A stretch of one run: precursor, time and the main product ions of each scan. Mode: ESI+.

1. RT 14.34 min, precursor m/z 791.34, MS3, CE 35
peak_mz = [407.231,467.197,468.240,509.176,569.113,629.335,671.375,731.326,732.447,773.437];
relInt = [6,23,5,21,7,28,34,100,8,5];

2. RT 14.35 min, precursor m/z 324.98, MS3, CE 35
peak_mz = [162.601,270.960];
relInt = [43,100];

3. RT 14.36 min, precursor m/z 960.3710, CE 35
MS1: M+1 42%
peak_mz = [325.022,450.470,485.870,486.937,504.897,591.350,648.824,667.099,810.696,829.002,941.991];
relInt = [50,10,6,100,6,5,73,5,25,5,10];

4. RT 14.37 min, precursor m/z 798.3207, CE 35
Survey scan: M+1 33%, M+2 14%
peak_mz = [271.087,272.285,289.885,324.897,325.861,487.052,487.893,632.179,648.862,650.314,667.883,683.619];
relInt = [19,7,7,100,68,42,37,4,8,13,16,6];

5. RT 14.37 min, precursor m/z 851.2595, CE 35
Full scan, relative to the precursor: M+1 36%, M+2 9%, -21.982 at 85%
peak_mz = [347.210,509.277,527.278,528.322,629.328,671.327,672.356,689.335,690.362,731.291,791.323,792.398,833.428];
relInt = [16,58,60,4,12,73,4,100,10,11,92,14,12];

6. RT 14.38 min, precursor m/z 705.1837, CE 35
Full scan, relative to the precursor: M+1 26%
peak_mz = [320.945,358.140,361.288,363.401,381.455,491.770,527.292,536.358,537.758,543.227,549.131,558.785,559.467,570.281,573.839,579.756,585.174,587.278,590.060,607.022,608.960,645.210,668.599,669.240,685.497,687.107,687.796,688.456];
relInt = [10,9,9,14,16,5,43,24,8,46,19,45,8,17,6,15,31,17,13,24,5,16,18,100,6,15,14,7];

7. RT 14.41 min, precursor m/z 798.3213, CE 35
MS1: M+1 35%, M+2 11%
peak_mz = [270.953,325.040,451.207,486.207,486.847,505.080,666.868];
relInt = [5,100,5,6,65,5,8];

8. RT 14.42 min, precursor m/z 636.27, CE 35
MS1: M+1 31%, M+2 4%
peak_mz = [271.045,288.906,324.923,474.066,486.823,618.133];
relInt = [13,10,100,5,14,9];

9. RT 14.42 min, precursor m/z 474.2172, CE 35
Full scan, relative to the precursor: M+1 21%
peak_mz = [144.990,163.126,253.115,258.919,292.263,294.147,312.069,324.960,327.257,342.914,374.316,438.202,455.936,457.414];
relInt = [11,8,23,33,8,43,100,90,5,33,8,27,47,67];

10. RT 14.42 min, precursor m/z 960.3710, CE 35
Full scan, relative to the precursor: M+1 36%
peak_mz = [324.880,330.099,331.095,342.940,398.442,480.954,486.825,488.430,648.833,667.107,705.577,764.041,779.061,811.264,813.309,828.721,831.378,836.611,862.158,898.484];
relInt = [80,4,5,7,7,9,100,7,21,23,7,13,7,7,9,42,11,14,10,7];

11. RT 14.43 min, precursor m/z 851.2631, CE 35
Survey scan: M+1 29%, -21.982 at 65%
peak_mz = [347.239,365.303,509.284,527.323,629.097,671.422,672.657,689.434,690.484,731.390,791.304,792.482,833.269];
relInt = [11,7,53,64,9,54,4,100,9,7,94,17,13];

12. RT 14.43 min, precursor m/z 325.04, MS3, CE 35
peak_mz = [126.987,144.955,162.933,252.902,258.840,270.936,288.721,289.365,307.315];
relInt = [8,15,100,8,7,60,74,6,8];

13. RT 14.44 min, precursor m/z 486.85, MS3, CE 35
peak_mz = [163.054,332.506,405.589];
relInt = [16,100,31];

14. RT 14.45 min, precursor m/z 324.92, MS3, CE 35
peak_mz = [126.846,132.848,144.831,162.791,185.708,204.953,211.251,235.199,270.988,288.756];
relInt = [8,4,27,100,15,6,16,6,57,50];

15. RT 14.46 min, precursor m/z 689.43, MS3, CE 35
peak_mz = [347.266,365.252,509.285,510.436,527.310,528.646,569.185,629.335,630.136,671.513];
relInt = [11,27,68,8,100,6,10,74,4,16];

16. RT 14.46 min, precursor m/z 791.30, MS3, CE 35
peak_mz = [347.085,348.191,467.212,509.301,569.173,629.353,671.309,672.539,731.324,732.472,773.386];
relInt = [6,4,20,27,11,25,42,4,100,6,9];

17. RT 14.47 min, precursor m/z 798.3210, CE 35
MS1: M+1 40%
peak_mz = [271.068,288.716,324.929,486.031,486.862,648.913];
relInt = [9,6,100,7,59,10];

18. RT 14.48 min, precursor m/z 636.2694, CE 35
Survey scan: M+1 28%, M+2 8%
peak_mz = [270.949,288.823,324.960,486.740,618.132];
relInt = [4,8,100,14,10];

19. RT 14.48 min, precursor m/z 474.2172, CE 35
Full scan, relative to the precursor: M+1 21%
peak_mz = [145.037,228.128,241.134,259.044,264.789,288.920,293.857,311.980,324.888,328.249,342.732,345.280,349.085,376.215,378.129,384.182,401.970,429.381,437.938,442.775,452.053,456.147,464.768];
relInt = [17,7,4,9,5,22,85,100,44,8,16,8,6,10,13,9,16,7,27,20,4,58,8];

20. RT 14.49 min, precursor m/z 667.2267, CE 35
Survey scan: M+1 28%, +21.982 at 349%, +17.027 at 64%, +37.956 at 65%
peak_mz = [319.360,448.052,487.193,536.058,568.945,648.245,648.855,650.157];
relInt = [21,33,19,58,81,13,51,100];

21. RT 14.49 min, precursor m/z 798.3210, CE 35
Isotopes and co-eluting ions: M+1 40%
peak_mz = [288.822,324.943,326.026,342.917,451.108,486.766,487.890,741.209,746.648,781.287];
relInt = [8,100,28,9,7,54,23,6,6,5];

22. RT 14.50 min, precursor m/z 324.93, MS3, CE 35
peak_mz = [152.808,163.054,271.050,286.597,288.877,306.851];
relInt = [54,18,35,26,100,44];

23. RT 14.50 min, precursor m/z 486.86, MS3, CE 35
peak_mz = [143.978,324.966];
relInt = [74,100];

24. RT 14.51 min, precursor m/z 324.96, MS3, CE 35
peak_mz = [126.459,128.032,145.087,162.893,246.689,271.101,288.383,289.031];
relInt = [35,33,44,83,12,100,34,69];

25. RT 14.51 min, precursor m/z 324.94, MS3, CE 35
peak_mz = [126.877,162.956,271.167,289.111,313.228];
relInt = [11,70,46,100,15];

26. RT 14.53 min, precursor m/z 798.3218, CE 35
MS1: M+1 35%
peak_mz = [270.963,324.902,486.140,486.803];
relInt = [11,100,17,50];

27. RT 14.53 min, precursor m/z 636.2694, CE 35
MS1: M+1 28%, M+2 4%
peak_mz = [270.863,288.810,324.924,342.307,486.383,487.210,545.346,618.123];
relInt = [7,9,100,5,11,6,5,13];

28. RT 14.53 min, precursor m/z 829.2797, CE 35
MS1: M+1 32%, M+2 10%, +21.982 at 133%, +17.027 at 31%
peak_mz = [301.704,481.408,486.708,529.179,539.868,629.312,662.472,679.068,784.027,792.887,811.411,812.611];
relInt = [10,26,7,12,13,8,40,26,100,31,51,17];

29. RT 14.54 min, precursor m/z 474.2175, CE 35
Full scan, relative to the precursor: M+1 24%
peak_mz = [237.016,259.171,293.916,312.055,324.762,327.163,345.287,349.162,383.882,438.151,456.154,458.349];
relInt = [21,5,19,100,43,6,26,15,19,7,45,12];

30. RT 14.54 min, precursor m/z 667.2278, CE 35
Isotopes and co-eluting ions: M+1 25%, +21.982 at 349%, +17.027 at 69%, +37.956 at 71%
peak_mz = [324.960,486.809,509.239,521.133,529.412,612.815,629.056,648.574,649.233,650.171];
relInt = [8,21,7,8,5,4,6,10,10,100];

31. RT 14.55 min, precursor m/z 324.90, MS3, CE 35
peak_mz = [162.793,288.414];
relInt = [100,87];

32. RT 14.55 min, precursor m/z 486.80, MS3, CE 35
peak_mz = [215.408];
relInt = [100];

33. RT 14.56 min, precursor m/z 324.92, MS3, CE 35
peak_mz = [162.301,253.120,270.697,288.899];
relInt = [19,15,100,33];

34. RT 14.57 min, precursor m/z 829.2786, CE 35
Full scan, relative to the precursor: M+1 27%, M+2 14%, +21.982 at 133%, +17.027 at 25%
peak_mz = [325.083,389.102,485.186,486.575,487.280,609.952,624.898,647.932,648.833,656.648,691.402,742.977,743.958,747.558,755.481,769.378,811.098,811.705];
relInt = [36,30,31,100,9,26,75,11,55,21,14,71,8,11,32,51,78,37];

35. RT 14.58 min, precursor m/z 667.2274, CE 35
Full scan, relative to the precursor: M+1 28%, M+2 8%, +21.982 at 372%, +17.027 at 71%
peak_mz = [325.178,347.795,371.314,385.117,415.006,443.450,486.949,499.363,516.527,533.183,569.200,592.360,622.660,649.162,650.189];
relInt = [30,7,11,6,6,5,42,5,9,11,14,7,5,41,100];

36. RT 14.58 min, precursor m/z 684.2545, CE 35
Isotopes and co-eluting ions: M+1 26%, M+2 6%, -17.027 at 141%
peak_mz = [388.261,402.787,429.290,438.781,461.981,486.493,487.378,504.709,522.162,528.209,541.049,545.921,550.189,552.069,552.677,586.094,630.868,648.552,654.331,662.179,666.598];
relInt = [7,8,9,13,5,45,7,24,16,5,8,14,13,13,15,69,28,75,9,23,100];

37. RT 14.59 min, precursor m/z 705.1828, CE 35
peak_mz = [363.188,367.215,389.119,423.026,439.428,463.398,543.113,558.646,585.531,589.295,606.887,644.925];
relInt = [6,34,13,17,16,46,7,18,16,9,36,100];

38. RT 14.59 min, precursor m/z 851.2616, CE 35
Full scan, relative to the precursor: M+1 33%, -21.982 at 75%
peak_mz = [347.181,365.260,467.230,509.237,510.340,527.260,528.288,629.377,630.310,671.383,672.323,689.279,690.292,691.327,731.057,791.366,792.334,793.443,833.295,834.370];
relInt = [6,7,8,43,13,48,21,13,6,42,17,100,35,5,5,68,32,6,9,8];

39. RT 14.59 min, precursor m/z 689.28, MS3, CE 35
peak_mz = [347.218,348.186,365.067,467.263,509.313,510.251,527.223,528.313,629.275,630.404,671.555];
relInt = [17,5,23,5,79,15,100,21,66,19,7];

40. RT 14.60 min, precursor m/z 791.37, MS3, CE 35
peak_mz = [347.242,407.290,408.282,467.279,468.307,509.280,629.284,630.425,671.342,672.315,731.314,732.367];
relInt = [7,5,4,23,9,21,24,17,60,16,100,34];

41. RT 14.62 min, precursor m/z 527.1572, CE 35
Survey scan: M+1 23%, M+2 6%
peak_mz = [305.185,347.177,348.209,365.142,366.186,467.296,468.186,509.325];
relInt = [6,63,8,100,6,39,4,16];

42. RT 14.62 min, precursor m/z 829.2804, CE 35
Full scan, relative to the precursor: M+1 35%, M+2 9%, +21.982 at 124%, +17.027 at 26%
peak_mz = [351.869,523.355,649.086,673.510,693.398,696.374,712.355,717.120,769.346];
relInt = [6,11,100,13,13,21,13,19,62];

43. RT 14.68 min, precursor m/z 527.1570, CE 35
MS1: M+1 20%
peak_mz = [347.216,365.234,366.157,467.252,468.312,509.302];
relInt = [65,100,4,41,4,20];

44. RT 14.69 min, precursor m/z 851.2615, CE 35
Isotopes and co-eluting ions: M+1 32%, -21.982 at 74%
peak_mz = [347.215,365.225,467.432,509.232,510.275,527.203,528.285,629.246,630.253,671.333,672.269,689.351,690.334,791.363,792.461,833.379,834.353];
relInt = [13,7,4,36,12,55,18,11,6,42,18,100,44,70,28,8,6];

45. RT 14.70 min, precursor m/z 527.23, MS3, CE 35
peak_mz = [346.938,365.148,366.214,467.299,498.164,509.406];
relInt = [44,100,7,42,13,8];

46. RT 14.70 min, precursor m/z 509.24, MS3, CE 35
peak_mz = [347.118,348.239];
relInt = [100,13];

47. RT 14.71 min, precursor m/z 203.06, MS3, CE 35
peak_mz = [142.692];
relInt = [100];

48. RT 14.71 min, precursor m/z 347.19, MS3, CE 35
peak_mz = [184.992,203.139,257.052,315.637,317.022,329.449];
relInt = [66,69,14,12,100,19];

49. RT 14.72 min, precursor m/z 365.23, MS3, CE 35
peak_mz = [185.033,201.863,203.162,244.890,275.305,305.195,347.237];
relInt = [9,4,99,22,13,100,75];

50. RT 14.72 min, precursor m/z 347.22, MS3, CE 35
peak_mz = [184.987,186.196,203.321,317.279];
relInt = [100,8,20,14];

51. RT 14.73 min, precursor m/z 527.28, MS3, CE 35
peak_mz = [347.211,348.263,365.252,366.248,467.326,468.309,509.386];
relInt = [38,10,100,11,31,5,13];

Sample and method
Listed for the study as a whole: food metagenome, blank sample
MS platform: LTQ-FT (Thermo Fisher Scientific)
Sample: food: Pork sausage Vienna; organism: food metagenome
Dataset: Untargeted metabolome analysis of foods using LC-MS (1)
